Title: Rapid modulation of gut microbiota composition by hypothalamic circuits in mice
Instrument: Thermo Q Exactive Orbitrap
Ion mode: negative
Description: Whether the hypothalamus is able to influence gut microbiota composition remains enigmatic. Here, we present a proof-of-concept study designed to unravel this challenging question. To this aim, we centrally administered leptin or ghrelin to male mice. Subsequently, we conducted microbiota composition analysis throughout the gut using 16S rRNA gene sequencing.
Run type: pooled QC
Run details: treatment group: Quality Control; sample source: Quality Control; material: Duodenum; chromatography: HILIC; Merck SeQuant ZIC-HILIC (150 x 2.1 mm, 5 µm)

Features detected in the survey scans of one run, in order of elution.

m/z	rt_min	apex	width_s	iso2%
209.0671	0.89	6.3e4	33	-
243.0629	0.89	1.9e4	20	-
377.1986	0.95	2.8e5	17	-
393.1932	0.95	2.2e5	13	-
375.2757	0.95	2.1e5	10	-
267.1602	0.95	1.6e5	10	-
363.1818	0.95	1.2e5	14	-
416.2658	0.95	1.1e5	17	-
407.2112	0.95	6.2e4	13	-
255.2329	0.95	4.5e4	37	-
159.0674	1.00	4.8e5	17	-
349.2414	1.00	3.1e5	13	-
187.0985	1.00	2.9e5	17	-
117.0571	1.00	2.9e5	23	-
131.0727	1.00	2.6e5	20	-
158.0834	1.00	2.0e5	13	-
395.2085	1.00	1.2e5	10	-
102.0207	1.00	1.1e5	13	-
142.0521	1.00	1.0e5	17	-
381.1930	1.00	5.0e4	20	-
79.9551	1.00	3.1e4	20	-
96.0100	1.06	5.1e5	14	-
166.0156	1.06	3.2e5	14	-
501.2868	1.06	2.5e5	14	-
139.0049	1.06	2.4e5	14	-
235.0258	1.11	5.6e5	14	-
340.1188	1.11	4.5e5	17	-
313.0994	1.11	3.4e5	13	-
137.0004	1.11	8.5e4	17	-
144.0467	1.11	6.4e4	27	-
187.8619	1.11	5.6e4	20	-
133.9930	1.11	3.9e4	20	-
138.0209	1.17	6.0e5	13	-
331.1223	1.17	4.7e5	13	-
121.0308	1.17	4.5e5	13	-
185.0829	1.17	2.5e5	20	-
146.9671	1.17	8.8e4	17	-
140.0114	1.17	7.6e4	99	-
92.9756	1.17	5.1e4	53	-
152.9971	1.17	3.9e4	23	-
90.0104	1.17	3.7e4	20	-
121.0057	1.23	3.8e5	13	-
315.1272	1.23	3.5e5	13	-
281.0988	1.23	2.0e5	20	-
118.0172	1.23	1.7e5	30	-
109.0420	1.23	1.4e5	20	-
159.1037	1.23	1.4e5	17	-
148.0450	1.23	1.3e5	20	-
143.0725	1.23	1.0e5	13	-
129.0319	1.23	9.8e4	13	-
142.9251	1.23	8.9e4	17	-
126.9063	1.23	7.0e4	17	-
146.0372	1.23	6.6e4	43	-
223.0097	1.23	6.4e4	13	-
140.9874	1.28	2.8e5	17	-
271.2275	1.28	1.3e5	13	-
126.9303	1.28	1.1e5	13	-
227.1293	1.28	1.1e5	23	-
392.2292	1.28	9.3e4	13	-
125.0369	1.28	6.6e4	36	-
158.0581	1.28	3.2e4	23	-
137.0256	1.34	5.1e5	17	-
134.0009	1.34	4.6e5	16	-
287.0357	1.34	4.0e5	10	-
157.0518	1.34	3.8e5	26	-
61.9863	1.34	3.0e5	13	-
127.0033	1.34	2.6e5	23	-
227.0931	1.34	2.1e5	16	-
127.0414	1.34	2.0e5	33	-
329.2331	1.34	1.8e5	10	-
501.3218	1.34	1.8e5	13	-
130.0886	1.34	1.7e5	13	-
387.2391	1.34	1.4e5	13	-
194.0831	1.34	8.9e4	26	-
121.0421	1.34	5.8e4	17	-
155.0474	1.34	5.5e4	13	-
100.0050	1.34	5.5e4	20	-
255.1241	1.34	4.6e4	27	-
100.9346	1.39	3.5e5	20	-
375.2752	1.39	3.2e5	16	-
94.0054	1.39	3.1e5	16	-
71.0138	1.39	2.4e5	16	-
297.1117	1.39	2.2e5	10	-
161.0830	1.39	1.7e5	13	-
135.0214	1.39	1.6e5	20	-
113.0257	1.39	8.0e4	26	-
88.9883	1.39	6.5e4	23	-
171.8326	1.39	5.5e4	20	-
197.0827	1.39	5.2e4	13	-
99.9268	1.39	4.9e4	20	-
293.1788	1.45	4.4e5	20	-
173.0828	1.45	3.5e5	20	-
195.0340	1.45	3.3e5	13	-
405.2645	1.45	2.9e5	10	-
125.0008	1.45	2.6e5	13	-
161.0466	1.45	2.4e5	13	-
191.0105	1.45	2.1e5	20	-
156.0676	1.45	1.9e5	23	-
235.0651	1.45	1.9e5	20	-
136.8928	1.45	1.7e5	33	-
165.0315	1.45	1.7e5	20	-
140.0366	1.45	9.1e4	164	-
135.8960	1.45	6.1e4	46	-
136.0163	1.45	5.9e4	43	-
144.0677	1.50	5.7e5	13	-
183.0054	1.50	5.6e5	13	-
175.0258	1.50	5.0e5	13	-
93.0101	1.50	4.6e5	10	-
313.0993	1.50	4.4e5	13	-
96.9610	1.50	3.8e5	13	-
187.0622	1.50	3.7e5	16	-
173.0465	1.50	3.3e5	20	-
175.0621	1.50	2.7e5	16	-
242.1398	1.50	2.5e5	13	-
192.0676	1.50	2.5e5	20	-
118.9053	1.50	2.4e5	13	-
116.9085	1.50	2.3e5	13	-
162.9835	1.50	2.1e5	20	-
87.0093	1.50	1.7e5	16	-
131.0358	1.50	1.7e5	10	-
142.0521	1.50	1.6e5	16	-
241.1086	1.50	1.3e5	10	-
467.2994	1.50	1.3e5	23	-
110.0009	1.50	1.2e5	16	-
171.0310	1.50	1.2e5	23	-
151.0411	1.50	9.8e4	23	-
79.9562	1.50	9.8e4	23	-
171.0786	1.50	9.6e4	16	-
120.9026	1.50	9.2e4	13	-
199.0619	1.50	9.2e4	23	-
154.9998	1.50	8.5e4	16	-
185.0465	1.50	8.4e4	26	-
243.1350	1.50	6.3e4	26	-
121.0308	1.55	3.5e5	16	-
443.2567	1.55	3.2e5	13	-
449.2217	1.55	2.9e5	10	-
251.0595	1.55	2.7e5	13	-
393.1947	1.55	1.7e5	16	-
163.0413	1.55	1.4e5	20	-
144.9610	1.55	8.2e4	20	-
363.0183	1.61	6.2e5	16	-
353.0338	1.61	1.4e5	13	-
397.2238	1.61	4.6e4	20	-
127.9406	1.61	4.2e4	46	-
91.0121	1.61	3.4e4	49	-
243.9681	1.66	1.6e5	20	-
413.2183	1.66	1.4e5	39	-
157.0128	1.66	1.1e5	26	-
423.2743	1.66	7.5e4	13	-
471.2423	1.66	6.9e4	20	-
84.9437	1.66	5.4e4	33	-
273.0375	1.72	4.9e5	16	-
152.9972	1.72	4.9e5	10	-
401.2188	1.72	2.7e5	26	-
174.0782	1.72	1.6e5	16	-
275.0350	1.72	1.6e5	13	-
187.0257	1.72	1.4e5	26	-
427.1983	1.72	7.4e4	13	-
71.0139	1.77	5.3e5	13	-
182.9815	1.77	3.6e5	118	-
188.0936	1.77	2.9e5	26	-
379.2127	1.77	1.8e5	29	-
377.1971	1.77	1.3e5	23	-
189.0779	1.77	1.2e5	13	-
230.1036	1.77	1.1e5	13	-
275.0235	1.77	1.1e5	23	-
465.3215	1.77	8.3e4	16	-
374.1646	1.77	7.8e4	13	-
122.0261	1.77	4.0e4	98	-
241.1196	1.83	5.0e5	13	-
133.0519	1.83	3.8e5	20	-
159.0309	1.83	3.2e5	23	-
152.9874	1.83	2.4e5	10	-
89.0032	1.83	6.4e4	16	-
527.2674	1.83	5.9e4	23	-
182.9248	1.83	4.1e4	16	-
413.1818	1.88	3.4e5	13	-
274.0389	1.88	3.1e5	10	-
346.1694	1.88	1.9e5	13	-
366.1018	1.88	1.7e5	13	-
389.0918	1.88	1.2e5	13	-
480.2791	1.88	1.2e5	13	-
90.9818	1.88	1.2e5	20	-
154.0270	1.88	6.0e4	33	-
244.9856	1.88	5.7e4	53	-
180.8799	1.94	4.9e5	13	-
222.0121	1.94	4.3e5	16	-
193.0183	1.94	3.5e5	13	-
162.8402	1.94	3.5e5	46	-
160.8431	1.94	3.4e5	33	-
360.1489	1.94	2.9e5	13	-
237.0442	1.94	1.4e5	20	-
164.8372	1.94	1.2e5	23	-
362.1646	1.94	1.1e5	10	-
425.1821	1.94	8.4e4	10	-
418.2274	1.94	7.6e4	16	-
411.2024	1.94	5.9e4	26	-
257.8194	1.94	5.1e4	20	-
453.3044	1.94	3.8e4	89	-
255.8219	1.94	3.7e4	20	-
385.1870	1.99	3.8e5	13	-
367.0869	1.99	2.8e5	23	-
231.9924	1.99	2.3e5	16	-
199.8058	1.99	9.4e4	33	-
127.0050	2.04	3.3e5	10	-
291.0356	2.04	2.5e5	13	-
155.8754	2.04	2.1e5	56	-
366.9401	2.04	1.9e5	13	-
101.0255	2.04	1.9e5	23	-
143.0361	2.04	1.5e5	23	-
157.8732	2.04	1.4e5	33	-
60.7534	2.04	9.8e4	13	-
84.9912	2.04	7.0e4	190	-
73.9708	2.04	5.2e4	265	-
124.9893	2.10	6.2e5	13	-
281.0513	2.10	6.0e5	13	-
249.0253	2.10	4.5e5	13	-
290.0518	2.10	4.1e5	13	-
60.2542	2.10	3.5e5	13	-
157.0151	2.10	2.3e5	16	-
368.9368	2.10	2.1e5	13	-
300.9523	2.10	2.0e5	13	-
302.9495	2.10	1.4e5	16	-
287.0024	2.10	1.4e5	16	-
61.9864	2.10	1.2e5	26	-
336.9727	2.10	1.2e5	13	-
442.2302	2.10	1.2e5	16	-
478.3173	2.10	1.1e5	20	-
383.1717	2.10	1.1e5	20	-
306.0469	2.10	1.0e5	13	-
525.2518	2.10	9.5e4	13	-
515.3051	2.10	7.4e4	23	-
88.9884	2.10	7.0e4	46	-
247.0761	2.10	6.6e4	26	-
164.0478	2.10	5.5e4	72	-
305.0699	2.15	3.1e5	13	-
865.5054	2.15	2.4e5	10	-
532.2432	2.15	2.0e5	20	-
163.9094	2.15	5.2e4	46	-
133.0519	2.21	4.3e5	20	-
272.1250	2.21	3.6e5	10	-
224.0568	2.21	3.1e5	10	-
464.3017	2.21	2.6e5	13	-
289.0861	2.21	2.0e5	10	-
631.3496	2.21	1.8e5	26	-
183.0052	2.21	1.2e5	26	-
277.0865	2.21	1.1e5	10	-
137.0005	2.21	8.5e4	62	-
175.0620	2.21	7.7e4	20	-
229.0130	2.21	4.3e4	33	-
778.5712	2.26	5.7e5	10	-
181.0516	2.26	4.3e5	10	-
491.2284	2.26	4.3e5	13	-
349.0025	2.26	3.3e5	13	-
376.1438	2.26	2.0e5	13	-
366.1442	2.26	1.7e5	13	-
330.1670	2.26	1.5e5	13	-
203.9978	2.26	1.4e5	13	-
356.1542	2.26	7.8e4	16	-
531.2989	2.26	5.8e4	20	-
151.0160	2.26	3.1e4	36	-
202.0728	2.32	3.3e5	13	-
229.1196	2.32	3.3e5	10	-
173.0465	2.32	2.1e5	13	-
381.2285	2.32	2.1e5	20	-
225.9856	2.32	1.6e5	13	-
138.0321	2.32	1.0e5	154	-
390.1955	2.32	9.3e4	29	-
427.2340	2.32	6.4e4	20	-
374.1280	2.32	6.3e4	13	-
120.9026	2.32	4.5e4	43	-
187.9425	2.32	3.6e4	46	-
259.0044	2.32	3.0e4	23	-
150.9815	2.37	6.1e5	17	-
817.5040	2.37	4.4e5	17	-
178.0003	2.37	4.1e5	13	-
146.0471	2.37	4.1e5	13	-
351.0180	2.37	3.8e5	13	-
242.9469	2.37	3.5e5	13	-
117.0093	2.37	3.5e5	10	-
423.1794	2.37	2.5e5	17	-
136.8644	2.37	2.5e5	52	-
244.9439	2.37	2.4e5	13	-
298.9995	2.37	2.4e5	16	-
347.1351	2.37	2.2e5	13	-
289.0200	2.37	2.2e5	13	-
152.9786	2.37	2.1e5	13	-
273.0375	2.37	2.1e5	20	-
388.1801	2.37	1.8e5	20	-
215.1041	2.37	1.3e5	17	-
245.1143	2.37	9.7e4	20	-
177.0415	2.37	9.7e4	20	-
200.0209	2.37	9.3e4	16	-
259.0223	2.37	9.2e4	43	-
156.0063	2.37	8.9e4	82	-
174.0781	2.37	7.9e4	30	-
162.8952	2.37	7.4e4	20	-
191.0206	2.37	7.2e4	39	-
793.5046	2.37	6.7e4	13	-
545.2779	2.37	4.9e4	17	-
261.0191	2.37	3.9e4	16	-
195.0519	2.37	3.4e4	17	-
134.8663	2.43	4.7e5	52	-
450.1980	2.43	2.9e5	13	-
203.0205	2.43	2.9e5	13	-
503.2131	2.43	2.2e5	16	-
223.0577	2.43	2.1e5	13	-
334.1331	2.43	2.0e5	16	-
271.0471	2.43	1.7e5	10	-
538.3195	2.43	1.6e5	16	-
79.9568	2.43	1.4e5	13	-
540.3356	2.43	9.2e4	17	-
463.1540	2.43	7.9e4	13	-
160.8981	2.43	7.7e4	20	-
376.1803	2.43	6.6e4	20	-
373.1510	2.43	5.6e4	30	-
493.2448	2.43	5.2e4	39	-
86.0016	2.43	4.4e4	43	-
79.9556	2.43	4.1e4	26	-
138.8614	2.43	4.0e4	46	-
360.1238	2.43	2.6e4	43	-
271.0045	2.48	2.9e5	16	-
367.0133	2.48	1.9e5	20	-
445.2080	2.48	1.6e5	13	-
389.2181	2.48	5.6e4	16	-
90.9930	2.48	5.0e4	101	-
136.0357	2.48	3.5e4	33	-
228.9032	2.48	3.3e4	26	-
379.1390	2.54	6.0e5	13	-
431.2292	2.54	2.6e5	23	-
262.0024	2.54	1.8e5	13	-
554.3165	2.54	1.8e5	16	-
427.1977	2.54	1.8e5	16	-
381.1363	2.54	1.5e5	13	-
413.2183	2.54	1.1e5	20	-
293.0514	2.54	8.5e4	13	-
272.1138	2.54	7.1e4	13	-
286.0414	2.54	4.8e4	36	-
255.8218	2.54	3.7e4	26	-
189.8586	2.54	2.7e4	23	-
515.2677	2.59	5.6e5	13	-
393.0650	2.59	5.5e5	13	-
83.0255	2.59	5.1e5	53	-
245.9842	2.59	4.7e5	30	-
159.0309	2.59	4.1e5	13	-
392.1386	2.59	3.8e5	16	-
217.0180	2.59	3.0e5	13	-
145.0518	2.59	2.9e5	16	-
401.2044	2.59	2.9e5	13	-
84.0096	2.59	2.9e5	16	-
769.5055	2.59	2.9e5	13	-
199.0200	2.59	2.6e5	13	-
105.0205	2.59	2.5e5	20	-
142.0521	2.59	2.5e5	20	-
207.0516	2.59	2.3e5	16	-
221.0307	2.59	2.1e5	30	-
771.5195	2.59	1.8e5	13	-
82.9466	2.59	1.5e5	16	-
275.0704	2.59	1.4e5	20	-
190.0190	2.59	1.4e5	13	-
224.0416	2.59	1.3e5	10	-
223.0648	2.59	1.2e5	13	-
140.9973	2.59	1.1e5	13	-
145.0631	2.59	1.1e5	13	-
114.0209	2.59	1.1e5	49	-
84.9437	2.59	1.0e5	16	-
63.9926	2.59	9.3e4	26	-
310.9317	2.59	7.9e4	13	-
579.3902	2.59	7.9e4	13	-
107.9951	2.59	7.9e4	16	-
403.1976	2.59	6.3e4	20	-
155.0473	2.59	5.0e4	46	-
134.0374	2.59	4.7e4	23	-
441.2137	2.59	4.7e4	13	-
281.0510	2.59	3.9e4	16	-
156.0676	2.59	3.9e4	52	-
509.2389	2.59	3.5e4	33	-
313.2382	2.59	3.5e4	33	-
177.0236	2.59	3.2e4	20	-
423.2750	2.59	2.8e4	33	-
194.0829	2.59	2.7e4	20	-
223.0497	2.65	5.9e5	10	-
250.0680	2.65	3.5e5	13	-
193.0511	2.65	3.1e5	13	-
202.0729	2.65	2.4e5	13	-
231.0626	2.65	2.3e5	10	-
206.9973	2.65	2.2e5	13	-
171.0714	2.65	1.9e5	10	-
246.9922	2.65	1.6e5	16	-
352.1221	2.65	1.6e5	13	-
124.0780	2.65	1.4e5	10	-
301.1404	2.65	1.3e5	13	-
647.3447	2.65	1.3e5	13	-
69.0095	2.65	1.2e5	33	-
72.9933	2.65	1.2e5	33	-
390.1594	2.65	1.2e5	13	-
499.2722	2.65	1.1e5	13	-
510.2892	2.65	1.0e5	13	-
144.0678	2.65	9.6e4	26	-
492.2425	2.65	6.6e4	26	-
